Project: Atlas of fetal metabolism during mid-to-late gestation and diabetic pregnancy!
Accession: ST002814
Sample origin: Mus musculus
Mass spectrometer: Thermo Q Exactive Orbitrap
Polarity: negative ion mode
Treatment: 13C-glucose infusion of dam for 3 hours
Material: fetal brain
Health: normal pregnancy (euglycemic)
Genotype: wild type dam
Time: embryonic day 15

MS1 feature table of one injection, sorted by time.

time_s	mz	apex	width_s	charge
1197	320.832	2.3e4	31	-
1197	442.767	1.9e4	31	-
1197	426.793	1.8e4	28	-
1197	190.890	1.7e4	76	-
1197	266.892	1.4e4	31	-
1197	338.843	1.1e4	21	-
1197	425.902	1.0e4	21	-
1197	420.813	9.8e3	14	-
1197	240.882	9.5e3	21	-
1197	348.837	8.7e3	21	-
1201	216.930	6.4e4	35	-
1201	278.876	4.2e4	25	-
1201	382.816	4.1e4	28	-
1201	448.787	2.1e4	21	-
1201	364.847	1.8e4	31	-
1201	343.957	1.4e4	25	-
1201	387.947	1.2e4	21	-
1201	332.864	1.1e4	28	-
1201	280.874	1.1e4	45	-
1201	157.939	1.0e4	25	-
1201	409.929	9.3e3	18	-
1201	222.922	8.7e3	28	-
1204	326.850	6.8e4	28	-
1204	210.925	4.6e4	38	-
1204	222.909	3.2e4	31	-
1204	366.842	2.7e4	25	-
1204	250.917	2.2e4	46	-
1204	256.862	1.7e4	28	-
1204	240.920	1.4e4	42	-
1204	328.848	1.2e4	21	-
1204	187.933	1.1e4	32	-
1204	101.979	9.4e3	14	-
1204	388.851	9.0e3	173	-
1208	282.902	3.3e4	39	-
1208	344.849	2.8e4	39	-
1208	287.991	1.7e4	46	-
1208	306.002	1.7e4	39	-
1208	174.916	1.6e4	60	-
1208	410.820	1.6e4	28	-
1208	240.888	1.4e4	49	-
1208	432.813	1.4e4	28	-
1208	192.914	1.2e4	39	-
1208	322.869	1.2e4	42	-
1208	349.991	1.1e4	39	-
1208	308.881	9.3e3	46	-
1208	330.858	9.0e3	52	-
1208	264.900	8.6e3	45	-
1212	244.904	1.0e5	49	-
1212	238.888	5.3e4	49	-
1212	262.902	4.4e4	46	-
1212	270.892	3.3e4	46	-
1212	196.930	1.3e4	39	-
1212	392.831	1.1e4	67	-
1212	292.874	1.0e4	35	-
1212	348.873	9.9e3	56	-
1212	178.932	9.8e3	39	-
1212	205.931	8.8e3	24	-
1215	288.894	2.4e4	169	-
1215	328.877	2.2e4	169	-
1215	304.859	2.0e4	42	-
1215	327.983	1.9e4	56	-
1215	350.868	1.7e4	60	-
1215	393.955	1.1e4	70	-
1219	310.876	4.5e4	46	-
1219	370.850	1.4e4	52	-
1222	185.026	1.2e4	180	-
1222	442.827	1.1e4	35	-
1222	394.847	8.3e3	97	-
1225	182.935	4.5e4	124	-
1225	178.902	1.5e4	224	-
1229	182.956	4.5e4	31	-
1229	183.029	3.1e4	39	-
1229	158.942	2.4e4	172	-
1229	342.871	8.3e3	158	-
1236	266.928	3.2e4	155	-
1236	166.060	1.0e4	35	-
1236	260.128	8.2e3	56	-
1239	300.915	1.6e4	155	-
1243	178.974	3.0e4	162	-
1247	123.945	1.5e4	91	-
1250	224.914	1.7e4	172	-
1253	200.956	8.1e4	159	-
1253	182.897	3.7e4	70	-
1253	294.910	3.5e4	168	-
1253	166.060	1.2e4	14	-
1253	99.006	8.9e3	42	-
1253	264.907	8.3e3	97	-
1257	184.966	1.1e5	207	-
1257	354.040	1.2e4	158	-
1257	232.936	8.6e3	161	-
1260	255.917	1.3e4	168	-
1260	272.921	8.1e3	80	-
1264	192.918	1.2e4	148	-
1267	78.957	1.9e4	234	-
1267	505.986	1.1e4	213	-
1267	184.936	9.7e3	45	-
1267	294.922	8.7e3	135	-
1271	160.963	2.3e4	159	-
1271	296.881	1.8e4	169	-
1271	316.891	1.3e4	182	-
